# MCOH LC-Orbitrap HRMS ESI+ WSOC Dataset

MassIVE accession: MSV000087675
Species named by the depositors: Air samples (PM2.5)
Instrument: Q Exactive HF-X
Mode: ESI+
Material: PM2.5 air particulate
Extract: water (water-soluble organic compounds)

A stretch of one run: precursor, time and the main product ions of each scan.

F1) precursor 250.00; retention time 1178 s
149.0234, 100; 65.0387, 40; 57.0702, 32; 59.0606, 30; 91.0594, 27; 227.1753, 24; 95.0898, 23; 81.0773, 21; 55.0545, 20; 71.0856, 19; 79.0590, 18; 67.0544, 17; 69.0700, 17; 95.0535, 17

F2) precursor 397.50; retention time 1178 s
149.0234, 100; 59.0606, 53; 57.0701, 23; 71.0856, 21; 167.0339, 16; 121.0285, 16; 114.0914, 16; 89.0658, 15; 133.0859, 14; 381.2973, 13; 65.0387, 12; 69.0700, 9; 150.0267, 9; 96.0851, 8

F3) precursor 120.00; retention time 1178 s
65.0387, 100; 59.0494, 88; 100.0791, 62; 58.0654, 37; 98.9876, 36; 58.0290, 32; 55.0545, 30; 59.0732, 29; 62.9292, 23; 118.0863, 22; 79.0590, 20; 69.0700, 19; 67.0543, 19; 91.0594, 18

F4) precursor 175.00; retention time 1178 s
149.0233, 100; 163.0389, 61; 65.0387, 56; 121.0284, 55; 63.0231, 31; 121.0395, 30; 135.0440, 29; 133.0284, 24; 138.9927, 17; 95.0534, 14; 51.0233, 12; 62.9292, 11; 105.0459, 11; 93.0377, 10

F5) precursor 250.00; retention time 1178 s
149.0234, 100; 65.0387, 36; 57.0701, 28; 59.0606, 25; 227.1753, 25; 91.0594, 23; 95.0898, 20; 71.0856, 18; 81.0772, 18; 55.0545, 17; 67.0544, 16; 79.0590, 15; 114.0914, 15; 69.0700, 15

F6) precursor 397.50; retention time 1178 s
149.0234, 100; 59.0606, 52; 57.0702, 22; 71.0856, 20; 121.0285, 16; 167.0340, 16; 65.0387, 13; 114.0914, 13; 89.0658, 11; 133.0860, 10; 381.2974, 9; 69.0700, 8; 150.0267, 8; 121.0396, 7

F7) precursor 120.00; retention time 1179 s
65.0387, 100; 59.0494, 72; 100.0791, 67; 58.0654, 37; 98.9875, 34; 55.0545, 34; 58.0290, 34; 59.0732, 29; 118.0863, 21; 69.0700, 19; 91.0594, 18; 93.0378, 18; 79.0590, 18; 67.0544, 17

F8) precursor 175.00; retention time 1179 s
149.0234, 100; 163.0389, 61; 65.0387, 58; 121.0285, 54; 63.0231, 33; 121.0396, 33; 135.0440, 31; 133.0284, 24; 51.0233, 15; 95.0535, 14; 105.0460, 13; 93.0378, 12; 53.0389, 11; 111.0441, 11

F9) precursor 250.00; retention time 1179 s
149.0234, 100; 65.0387, 36; 57.0702, 27; 59.0606, 20; 91.0594, 20; 227.1753, 19; 95.0898, 17; 55.0545, 16; 81.0773, 16; 71.0856, 15; 79.0590, 14; 67.0544, 14; 95.0535, 14; 69.0700, 13

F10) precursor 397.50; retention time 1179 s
149.0233, 100; 59.0606, 46; 57.0701, 20; 71.0856, 18; 121.0284, 17; 167.0339, 15; 65.0387, 14; 114.0914, 12; 89.0658, 9; 150.0267, 9; 121.0396, 8; 381.2972, 7; 133.0859, 7; 69.0700, 7

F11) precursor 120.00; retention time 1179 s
65.0387, 100; 59.0494, 72; 100.0791, 55; 58.0654, 33; 98.9875, 30; 55.0545, 26; 58.0290, 25; 59.0732, 23; 111.0440, 18; 93.0378, 18; 118.0862, 17; 69.0700, 16; 67.0544, 15; 53.0025, 15

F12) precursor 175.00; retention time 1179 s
149.0234, 100; 163.0389, 63; 65.0387, 57; 121.0285, 52; 63.0231, 35; 121.0396, 31; 135.0440, 30; 133.0284, 24; 95.0534, 15; 51.0233, 14; 93.0378, 12; 105.0460, 11; 111.0441, 10; 53.0389, 10
